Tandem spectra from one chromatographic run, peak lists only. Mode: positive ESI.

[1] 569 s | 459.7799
{"peaks": [[79.8898, 5346], [145.0498, 3610], [178.9810, 6528], [202.9635, 4028], [231.0098, 3818], [252.2662, 6806], [254.3015, 3681], [264.2668, 9999], [271.1271, 4514], [278.9897, 5136], [296.1530, 4931], [305.0321, 5971], [305.9255, 4653], [387.0532, 3889], [399.0399, 3957], [417.3384, 3818], [442.2531, 3681], [457.3341, 4514]]}

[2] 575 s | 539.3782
{"peaks": [[105.1149, 912], [189.9170, 1119], [191.1689, 912], [254.2479, 1067], [260.0814, 947], [264.2653, 998], [273.3228, 1084], [282.1393, 1532], [295.1309, 1016], [299.1614, 9999], [301.1587, 1462], [313.1796, 4611], [314.1814, 1566], [315.1700, 1634], [325.2938, 1033], [375.2151, 912], [410.3313, 1256], [537.3380, 1549]]}

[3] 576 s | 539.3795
{"peaks": [[120.8850, 1175], [222.0511, 1319], [244.1948, 1374], [262.8344, 1085], [263.0279, 1121], [279.1441, 1085], [284.1844, 1175], [298.1592, 1772], [299.1579, 9999], [300.1678, 3725], [301.1545, 1446], [313.1782, 4611], [314.1802, 2423], [321.0961, 1085], [389.3777, 1085], [536.5824, 1717], [537.4131, 3110], [539.3730, 1916]]}

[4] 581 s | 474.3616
{"peaks": [[127.0399, 1662], [157.0968, 1567], [160.1083, 1971], [161.1158, 1496], [171.0173, 1733], [172.1130, 1948], [187.0033, 1449], [205.1082, 1449], [213.0364, 1615], [223.1217, 1426], [250.0984, 2756], [255.0535, 1426], [288.2236, 3681], [289.2332, 1687], [316.2246, 2566], [362.2287, 9999], [363.2399, 1592], [472.1499, 1544]]}

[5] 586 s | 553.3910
{"peaks": [[114.0845, 846], [170.8746, 798], [261.1775, 2307], [263.1904, 1387], [270.2778, 1031], [311.1611, 3925], [311.9560, 773], [312.1646, 2700], [313.0776, 785], [313.1761, 9999], [314.1764, 1804], [540.7964, 896], [547.4028, 834], [550.6299, 6908], [550.9017, 773], [551.3602, 834], [551.6294, 5790], [553.3975, 1766]]}

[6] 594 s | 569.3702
{"peaks": [[122.0993, 4472], [124.0851, 5000], [221.1095, 3597], [248.1389, 4298], [250.1827, 4472], [265.2613, 4034], [269.2378, 3858], [303.0418, 3684], [321.2527, 3684], [401.3480, 4298], [412.3238, 3947], [427.3775, 4823], [470.4927, 3507], [496.2683, 3507], [544.4891, 4559], [566.6230, 9999], [567.3349, 3420], [567.4391, 3597]]}

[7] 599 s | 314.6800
{"peaks": [[125.1305, 3635], [144.9394, 4060], [161.0923, 3029], [178.9329, 2363], [181.0434, 2968], [196.9367, 9999], [198.9349, 2727], [201.0551, 2788], [205.0454, 3274], [206.9334, 3332], [210.9542, 2605], [227.0513, 2485], [227.9393, 3152], [233.0635, 2727], [234.9620, 3152], [236.9784, 2485], [313.0593, 3635], [313.1649, 2605]]}

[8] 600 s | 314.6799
{"peaks": [[113.0480, 2551], [117.9919, 2863], [148.9707, 2605], [173.9849, 2551], [180.9234, 2605], [182.9461, 2656], [196.9364, 9999], [206.9297, 2551], [206.9612, 2605], [208.9316, 5156], [219.9899, 3176], [239.0654, 2707], [240.1245, 2605], [256.2622, 2863], [258.1889, 2605], [273.1647, 2551], [299.1521, 2551], [305.0704, 2707]]}

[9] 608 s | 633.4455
{"peaks": [[100.1211, 5210], [105.0037, 9999], [229.0705, 4872], [237.9508, 5039], [241.0645, 8991], [255.2861, 5127], [260.9482, 5039], [264.2647, 4789], [268.2976, 9158], [272.8004, 4789], [347.1181, 6467], [350.1282, 5293], [365.1349, 9407], [454.3438, 5127], [521.3094, 4872], [559.2915, 4872], [621.8128, 4958], [630.6223, 5127]]}

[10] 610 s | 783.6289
{"peaks": [[131.9324, 1369], [156.9192, 1239], [158.8434, 1239], [184.0694, 9999], [185.0736, 1391], [212.2329, 1305], [244.1380, 1218], [252.1773, 1218], [256.1821, 1218], [324.3571, 1413], [339.2807, 2021], [341.2904, 1218], [361.2685, 3391], [387.2912, 1218], [446.3298, 2456], [640.5687, 1283], [641.5824, 2152], [746.7541, 1305]]}

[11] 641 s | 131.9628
{"peaks": [[61.0733, 5405], [117.0541, 5224], [118.0607, 9999]]}

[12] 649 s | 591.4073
{"peaks": [[133.1027, 1199], [138.0512, 1538], [142.9372, 1335], [153.0891, 1131], [219.1664, 1244], [247.1655, 2104], [265.1757, 1900], [266.1767, 1946], [302.1941, 1177], [349.4110, 1153], [419.2995, 1244], [445.9839, 1131], [479.3129, 1199], [530.4214, 2466], [561.6548, 1131], [588.8581, 1108], [589.2744, 1448], [589.4417, 9999]]}

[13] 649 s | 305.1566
{"peaks": [[59.9427, 4824], [60.0398, 4648], [113.0544, 3684], [114.8782, 3244], [142.0736, 4211], [171.1009, 3684], [191.1550, 5087], [205.9811, 3244], [220.1671, 4736], [223.1459, 4123], [235.8903, 3684], [261.0059, 3772], [266.0036, 3156], [275.1507, 4560], [288.2657, 3596], [289.1579, 3244], [303.1630, 4211], [305.1589, 9999]]}

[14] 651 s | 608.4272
{"peaks": [[125.0045, 1207], [142.9788, 987], [167.0544, 951], [234.0833, 1133], [255.2297, 1152], [266.2772, 1810], [268.2956, 2358], [283.2589, 1352], [326.3001, 1554], [356.0732, 1005], [415.0357, 1554], [477.1488, 1023], [513.2048, 1005], [588.5999, 1261], [590.6406, 1188], [605.5460, 1152], [606.4177, 1005], [608.4203, 9999]]}

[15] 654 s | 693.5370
{"peaks": [[184.0719, 9999], [185.0751, 3839], [193.0540, 3443], [221.1919, 3971], [239.0744, 3707], [267.0827, 4500], [292.2989, 3707], [311.2814, 3774], [437.3060, 3774], [534.8271, 3774], [549.4991, 4435], [550.4794, 3774], [577.3737, 3906], [669.9949, 3774], [675.2615, 3839], [688.2650, 4435], [690.5214, 5097], [691.5060, 8206]]}

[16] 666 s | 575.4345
{"peaks": [[116.0516, 9999], [119.9554, 5286], [121.1009, 4904], [133.0868, 5286], [163.0705, 4904], [185.0725, 5286], [269.2480, 5673], [327.3349, 5960], [341.2914, 5095], [351.1687, 5000], [376.3529, 5673], [454.1705, 4904], [515.0121, 6151], [525.8881, 5573], [531.7379, 6346], [544.2024, 5191], [556.8113, 5095], [572.4875, 4904]]}

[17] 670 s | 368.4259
{"peaks": [[85.0874, 839], [125.9665, 1081], [207.8895, 994], [212.8743, 1390], [212.9788, 1103], [247.1218, 1037], [261.2020, 1126], [292.1555, 1236], [303.1250, 971], [314.8116, 1368], [324.2865, 817], [325.3246, 1324], [328.3175, 971], [342.8616, 1059], [348.2039, 883], [352.2648, 1081], [354.2123, 994], [368.4218, 9999]]}

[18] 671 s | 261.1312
{"peaks": [[73.9985, 5864], [111.8609, 6894], [153.0401, 5629], [156.9846, 5864], [162.1092, 6552], [174.0666, 5746], [175.0640, 7123], [178.1230, 5746], [196.0450, 7123], [202.9441, 5864], [207.9729, 6435], [216.0317, 5976], [221.8764, 7587], [245.1030, 6323], [246.1163, 8276], [247.1230, 5864], [248.1288, 9999], [259.1330, 6205]]}

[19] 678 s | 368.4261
{"peaks": [[109.1016, 1011], [115.8399, 656], [123.1014, 798], [159.1626, 1135], [159.9263, 904], [171.0491, 745], [184.8885, 1046], [214.1388, 958], [221.0684, 674], [225.1383, 886], [281.8925, 691], [297.0786, 815], [308.0729, 833], [324.3239, 1081], [330.7478, 780], [349.2517, 798], [366.2202, 745], [368.4226, 9999]]}

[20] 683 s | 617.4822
{"peaks": [[62.0831, 1499], [111.1175, 1671], [169.1296, 1700], [180.0953, 2680], [241.0843, 2018], [262.2511, 2018], [282.1797, 1671], [283.2664, 1499], [298.2210, 1614], [317.1275, 1556], [355.0657, 1902], [358.0678, 1470], [360.0723, 1499], [579.3147, 2075], [607.3123, 1614], [614.5585, 1643], [615.4483, 2363], [617.4734, 9999]]}

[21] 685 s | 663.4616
{"peaks": [[221.1361, 1012], [239.0422, 978], [262.2476, 1098], [283.2728, 1046], [311.2538, 1063], [390.9999, 1012], [439.1947, 1800], [495.2599, 3310], [496.2572, 1527], [497.2674, 1904], [504.3560, 1218], [551.3285, 9999], [552.3319, 3379], [553.3257, 1972], [607.3867, 8900], [608.3969, 2607], [659.5113, 1063], [663.4572, 3088]]}

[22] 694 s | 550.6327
{"peaks": [[65.9392, 2874], [117.0693, 4060], [133.0891, 3062], [177.1090, 4498], [221.9949, 3375], [224.2409, 3749], [261.1379, 3876], [279.2639, 3124], [282.2628, 3062], [282.2823, 9999], [313.1729, 6311], [314.1841, 3062], [358.1352, 2936], [413.7066, 3563], [413.9696, 3813], [468.5109, 3187], [478.3822, 3249], [518.4841, 3563]]}

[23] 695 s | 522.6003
{"peaks": [[155.1757, 1446], [251.2537, 1354], [254.2386, 1754], [267.0787, 1877], [301.0201, 1354], [303.1425, 1477], [352.7543, 1661], [365.6988, 1415], [471.2486, 1446], [479.2570, 1507], [480.4071, 1815], [487.3284, 1661], [492.1304, 1846], [498.9931, 1016], [514.1997, 1230], [519.3495, 1323], [520.3245, 1293], [522.5979, 9999]]}

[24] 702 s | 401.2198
{"peaks": [[78.1048, 1612], [122.0950, 1525], [158.0079, 1817], [167.1052, 1407], [185.0777, 1907], [199.0657, 1642], [217.1879, 1525], [256.1289, 1759], [267.0688, 1612], [285.1105, 1700], [305.8912, 1700], [345.0011, 2141], [348.2746, 1525], [352.6734, 9999], [353.1713, 1877], [353.6696, 4223], [354.1750, 3225], [373.2414, 1583]]}

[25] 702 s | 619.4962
{"peaks": [[101.0585, 6705], [125.0197, 5946], [127.1479, 6071], [158.0029, 6197], [295.1856, 5820], [313.1748, 5568], [331.2252, 6705], [369.3476, 6705], [379.7557, 8350], [396.0505, 8350], [412.9826, 6071], [456.1559, 6071], [462.0667, 6453], [505.3530, 6579], [507.3608, 9999], [569.7064, 5820], [594.6208, 6579], [617.4479, 8858]]}

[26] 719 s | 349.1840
{"peaks": [[57.0374, 5191], [95.0928, 6057], [104.0249, 2308], [166.0929, 3268], [184.1060, 9999], [237.1480, 4421], [239.2694, 1538], [262.1992, 4325], [264.3129, 4904], [290.1964, 3461], [303.2467, 2500], [319.6990, 5770], [325.0131, 5865], [326.1149, 3557], [346.4111, 3461], [347.3039, 4229]]}

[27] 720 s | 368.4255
{"peaks": [[77.9431, 917], [105.0679, 1018], [137.1296, 1039], [145.0450, 998], [154.0848, 1080], [186.0121, 1161], [209.9505, 876], [217.0997, 876], [227.7626, 978], [231.0522, 876], [232.7362, 1039], [263.0050, 998], [263.3179, 917], [312.1579, 855], [324.3278, 2036], [327.9930, 1100], [357.0363, 876], [368.4224, 9999]]}

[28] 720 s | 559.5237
{"peaks": [[106.9085, 6619], [131.0615, 5913], [147.1822, 9433], [166.0808, 6199], [173.0915, 7886], [223.9487, 8872], [255.2286, 5773], [269.2442, 6900], [330.2445, 5633], [356.2438, 7606], [378.2026, 6759], [386.1187, 6339], [465.5357, 7325], [473.0845, 5773], [494.4221, 5773], [516.9853, 5773], [520.7819, 9999], [556.4675, 6900]]}

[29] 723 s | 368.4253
{"peaks": [[118.0318, 4135], [122.1073, 5576], [142.1506, 7597], [147.0705, 6440], [166.1562, 3942], [197.1478, 4326], [223.1292, 5961], [247.1315, 4231], [260.7988, 4711], [283.3104, 4135], [285.0842, 4711], [299.2233, 6059], [303.7720, 5288], [309.3442, 4614], [310.3736, 4519], [310.7066, 5771], [324.3769, 9999], [341.2679, 4326]]}

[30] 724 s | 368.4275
{"peaks": [[65.0936, 6620], [127.0936, 8310], [142.0407, 9218], [144.0582, 5195], [146.1236, 6620], [153.1506, 5712], [163.8427, 5063], [209.1849, 5712], [219.1875, 7143], [271.2942, 5454], [284.1998, 5712], [325.0316, 5322], [325.0567, 9999], [340.3059, 5844], [343.3181, 5454], [351.4266, 7660], [352.3333, 4675], [353.3535, 7792]]}

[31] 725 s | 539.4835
{"peaks": [[107.1289, 9605], [118.0072, 6231], [123.1642, 7399], [159.0180, 6102], [197.2252, 6751], [198.0558, 6102], [207.1700, 5974], [273.9613, 6102], [281.0062, 9089], [294.2303, 6751], [303.2938, 6751], [358.3143, 6231], [368.9394, 6231], [397.8837, 6622], [531.7585, 7012], [537.4989, 8180], [537.5358, 9733], [537.8206, 9999]]}

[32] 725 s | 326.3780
{"peaks": [[144.8663, 6000], [152.1626, 4799], [156.2010, 6669], [163.8631, 6132], [210.9581, 6933], [218.9431, 6533], [229.8609, 6533], [230.9539, 5067], [232.8382, 5600], [278.2651, 5600], [282.2614, 7201], [287.2834, 8534], [288.7452, 7201], [300.2631, 9999], [309.2609, 5468], [313.2935, 8534], [324.2717, 7333], [324.2968, 6533]]}

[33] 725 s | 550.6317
{"peaks": [[121.0155, 3398], [144.1262, 3207], [219.0920, 4103], [236.9038, 4358], [243.2253, 3653], [256.3218, 3270], [263.2957, 3398], [313.3042, 9999], [448.1828, 3207], [459.8434, 3077], [481.4468, 5000], [485.2425, 3975], [515.6835, 3589], [516.4156, 3013], [517.3970, 3207], [542.2315, 2950], [545.9437, 3013], [548.5655, 3526]]}

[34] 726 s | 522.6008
{"peaks": [[46.9049, 6958], [122.1363, 6378], [130.0425, 6958], [173.1466, 6378], [196.9949, 8402], [214.1615, 5940], [286.9013, 6520], [333.2590, 6668], [337.9310, 8549], [353.1991, 6088], [407.3868, 6088], [449.5104, 7532], [463.4808, 6668], [519.1179, 6088], [519.4716, 5798], [519.5305, 9999], [520.4241, 6230], [520.5552, 6958]]}

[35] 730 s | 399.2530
{"peaks": [[99.0267, 4614], [101.9699, 5385], [121.1116, 4423], [144.9438, 4807], [159.0289, 3364], [184.1418, 4519], [209.0164, 6152], [231.1367, 4423], [247.2184, 4711], [276.2296, 4326], [299.8237, 4326], [339.2957, 4711], [349.2206, 4904], [356.1882, 3942], [357.2778, 5673], [373.3257, 5000], [380.4626, 9999], [397.4844, 6635]]}

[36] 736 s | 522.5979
{"peaks": [[101.9701, 1626], [133.0865, 1979], [175.0727, 1872], [183.1318, 1731], [256.2750, 2085], [268.2936, 5087], [286.2935, 1837], [298.3408, 1590], [335.1711, 1590], [375.2494, 1837], [441.1623, 1590], [455.1533, 2049], [459.2786, 1590], [471.3729, 1837], [484.3683, 1661], [520.2921, 1695], [520.4687, 2438], [522.5943, 9999]]}

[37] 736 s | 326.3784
{"peaks": [[107.9578, 6718], [111.0796, 5409], [124.1139, 4754], [141.9598, 6066], [142.0878, 6228], [167.2156, 9013], [171.0956, 6556], [172.0412, 3933], [184.2018, 9999], [186.2196, 6556], [196.0586, 4754], [204.8465, 5409], [248.1262, 2622], [254.1747, 6228], [269.2964, 3933], [282.3161, 7375], [299.1624, 9180], [324.1721, 7543]]}

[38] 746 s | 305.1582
{"peaks": [[95.0604, 4575], [112.9909, 3728], [128.1430, 5170], [137.0993, 3559], [159.0493, 3813], [170.9707, 3982], [173.8826, 4152], [187.0823, 5761], [204.0729, 3982], [236.9972, 4406], [260.1035, 4067], [262.1379, 5336], [268.2496, 5253], [275.1570, 4406], [290.1122, 3728], [290.1806, 4746], [303.1904, 4321], [305.1544, 9999]]}

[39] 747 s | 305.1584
{"peaks": [[91.0530, 9999], [98.8809, 6391], [122.0990, 4843], [147.1217, 5872], [151.0605, 5051], [179.0979, 5980], [223.1187, 5051], [240.0810, 5051], [240.1642, 5051], [248.1384, 3916], [258.2397, 4948], [261.1114, 4330], [262.1408, 6391], [275.1666, 5872], [287.1114, 3814], [288.1605, 6493], [289.1573, 3814], [305.1611, 8244]]}

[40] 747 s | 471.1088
{"peaks": [[68.9652, 3064], [93.0583, 2890], [116.0607, 3930], [117.0582, 3352], [118.0544, 3296], [128.1384, 3352], [136.9152, 3178], [167.0225, 2600], [171.0641, 3178], [172.1155, 9999], [173.1174, 2717], [203.0341, 3122], [255.0534, 2832], [268.0181, 2600], [286.0374, 2773], [328.3312, 3469], [469.3147, 2717], [469.3819, 3410]]}

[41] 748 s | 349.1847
{"peaks": [[85.1188, 2103], [108.0553, 2580], [111.0464, 1786], [115.0704, 1745], [124.0833, 1825], [131.0824, 1587], [155.1685, 2063], [160.9316, 1865], [184.0715, 4008], [194.8803, 1786], [195.9340, 1786], [202.8509, 1865], [264.0519, 1825], [264.2588, 2024], [279.0815, 1468], [335.1467, 1468], [347.1404, 1428], [349.1813, 9999]]}

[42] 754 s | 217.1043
{"peaks": [[69.0695, 5385], [70.0347, 4423], [85.0453, 5385], [93.0567, 4423], [102.0225, 5771], [106.1288, 4519], [112.1324, 5478], [128.0510, 5288], [139.1495, 4519], [147.0836, 5097], [157.1042, 5478], [159.0873, 5000], [171.0948, 6825], [173.1067, 9037], [190.1392, 4614], [200.1260, 9999], [215.1512, 5478], [217.1030, 5097]]}

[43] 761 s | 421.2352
{"peaks": [[141.0876, 3310], [146.9797, 5454], [149.0180, 3701], [168.9150, 3506], [171.1401, 2986], [221.0446, 3310], [245.0814, 3830], [247.1313, 4284], [257.1071, 3635], [260.0976, 3051], [265.8093, 3310], [288.1782, 2856], [291.2385, 2467], [321.1429, 9999], [375.1921, 4545], [380.0892, 2273], [403.3511, 2727], [419.2429, 3247]]}

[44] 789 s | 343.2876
{"peaks": [[95.0819, 2336], [137.0018, 2049], [162.9510, 2663], [166.1220, 2008], [170.9554, 2376], [176.1298, 2500], [184.0712, 9999], [198.9434, 2663], [227.0191, 2131], [240.2333, 6313], [256.2594, 3156], [264.2660, 7416], [281.6920, 2171], [308.9041, 2254], [310.7105, 2295], [311.1735, 2663], [313.1519, 2500], [326.8598, 2336]]}

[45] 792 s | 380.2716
{"peaks": [[69.0645, 6987], [86.9243, 6557], [185.1642, 5483], [189.0163, 5912], [218.9118, 7743], [228.0331, 5483], [231.1491, 7094], [240.9051, 6020], [253.8738, 6450], [290.0719, 7743], [298.2037, 6127], [318.2014, 6235], [337.2174, 6450], [339.0862, 6235], [343.1895, 9999], [360.1401, 5912], [365.8544, 5805], [371.2704, 7094]]}

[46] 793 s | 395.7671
{"peaks": [[121.9302, 5683], [176.0136, 4675], [222.0273, 4604], [232.9215, 6762], [247.1155, 4675], [289.1242, 5253], [311.1909, 6904], [313.1992, 9999], [319.1943, 5107], [321.2074, 8271], [343.1894, 6401], [359.7967, 4819], [364.2470, 8129], [369.1990, 5610], [372.2636, 7914], [373.2601, 4748], [379.2525, 5253], [387.7583, 4748]]}

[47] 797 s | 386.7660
{"peaks": [[120.0359, 3056], [152.9417, 3166], [240.1496, 3110], [247.2346, 3166], [263.0280, 3388], [284.3455, 3278], [291.1639, 3610], [295.1896, 9999], [296.1879, 3166], [296.9688, 3166], [303.0768, 3166], [303.9396, 3610], [313.1998, 6000], [319.0858, 3610], [329.2086, 3776], [331.2123, 3999], [337.8680, 3110], [365.2654, 3110]]}

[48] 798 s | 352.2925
{"peaks": [[92.0484, 360], [101.0605, 456], [175.1255, 411], [184.0710, 9999], [185.0739, 1125], [203.1792, 386], [215.1730, 386], [222.2200, 366], [229.9201, 424], [234.0642, 373], [264.2643, 7543], [265.2672, 2191], [267.2877, 392], [309.1628, 373], [311.0506, 392], [313.2052, 360], [331.2204, 366], [339.2034, 399]]}

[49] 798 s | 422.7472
{"peaks": [[181.0226, 2519], [184.0703, 7197], [294.1451, 3252], [295.1548, 2683], [321.2083, 3537], [331.2127, 4145], [339.2173, 9999], [340.2266, 2805], [341.2054, 3293], [348.0295, 2602], [355.1985, 3008], [357.2223, 3454], [362.2556, 3820], [371.2575, 2641], [375.2305, 2683], [387.2024, 2602], [416.8028, 2602], [417.3087, 3984]]}

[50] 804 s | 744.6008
{"peaks": [[129.1065, 787], [140.8957, 815], [149.1410, 787], [184.0711, 9999], [185.0732, 1431], [186.0813, 1044], [462.8969, 901], [510.9667, 887], [524.7255, 958], [539.2167, 1130], [569.8303, 801], [605.5562, 1173], [606.5388, 829], [606.5776, 3332], [611.3926, 829], [640.2590, 873], [658.8619, 844], [744.6055, 1373]]}

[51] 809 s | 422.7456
{"peaks": [[170.9552, 4228], [200.9766, 4633], [213.9522, 4958], [220.9291, 4389], [236.9270, 4065], [260.9480, 4553], [278.0915, 3984], [283.1926, 5039], [292.8936, 4389], [295.1990, 4553], [313.2072, 9999], [314.2084, 4065], [319.8532, 4958], [321.2099, 4877], [331.2100, 3740], [339.2125, 3740], [345.8178, 4228], [404.6820, 4145]]}

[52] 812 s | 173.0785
{"peaks": [[92.9013, 7016], [118.9357, 7460], [132.0813, 6865], [134.9469, 9999], [138.9476, 5971], [142.0594, 5971], [142.0784, 6567], [144.0695, 6415], [144.0886, 1940], [155.0641, 6718], [156.0787, 4179], [158.0877, 8656], [159.0996, 6718], [160.9816, 3432]]}

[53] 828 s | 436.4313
{"peaks": [[141.9576, 9999], [169.9971, 4348], [209.0785, 4521], [210.0286, 5043], [213.0921, 4521], [218.9884, 5912], [226.0642, 5302], [226.2377, 4260], [234.9658, 4956], [239.1857, 4870], [259.1169, 4433], [282.1261, 4870], [330.8669, 4956], [338.9728, 4694], [345.0972, 4956], [345.1859, 5043], [352.1828, 4433], [357.2397, 5131]]}

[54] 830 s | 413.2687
{"peaks": [[113.9571, 3613], [139.1094, 3444], [141.9575, 4873], [142.0120, 4370], [161.8104, 4033], [177.8416, 4370], [207.0043, 4958], [222.1784, 5292], [226.0281, 4707], [230.9072, 4033], [313.2255, 3530], [316.7908, 3613], [328.8257, 9999], [341.1438, 3950], [359.2422, 7392], [372.2350, 3613], [388.2635, 4958], [391.2438, 4538]]}

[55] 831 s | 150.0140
{"peaks": [[112.9573, 5410], [122.9955, 9999]]}

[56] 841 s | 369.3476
{"peaks": [[99.0512, 3193], [129.9753, 3403], [141.9549, 4096], [165.8808, 2778], [177.1100, 3681], [201.8768, 3681], [203.1504, 3056], [208.8768, 3889], [212.9930, 4514], [232.9362, 3681], [295.0620, 4653], [309.8410, 2986], [321.2250, 3403], [324.2250, 2986], [332.2279, 3125], [339.2197, 9999], [341.2366, 3610], [361.2651, 3264]]}

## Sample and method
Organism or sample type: Homo sapiens
MS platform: maXis
Preparation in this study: Sputum extracted sequentially with ethyl acetate then methanol, dried, redissolved in methanol. Bruker maXis qTOF, ESI positive, data-dependent MS/MS, water/acetonitrile gradient with 0.1% formic acid, 840 s run.
Clinical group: cystic fibrosis
Method: LC-MS/MS positive mode, maXis qTOF
Material: sputum
Extract: ethyl acetate then methanol
Study: Longitudinal CF Sputum Through Exacerbation UPLC-MS/MS
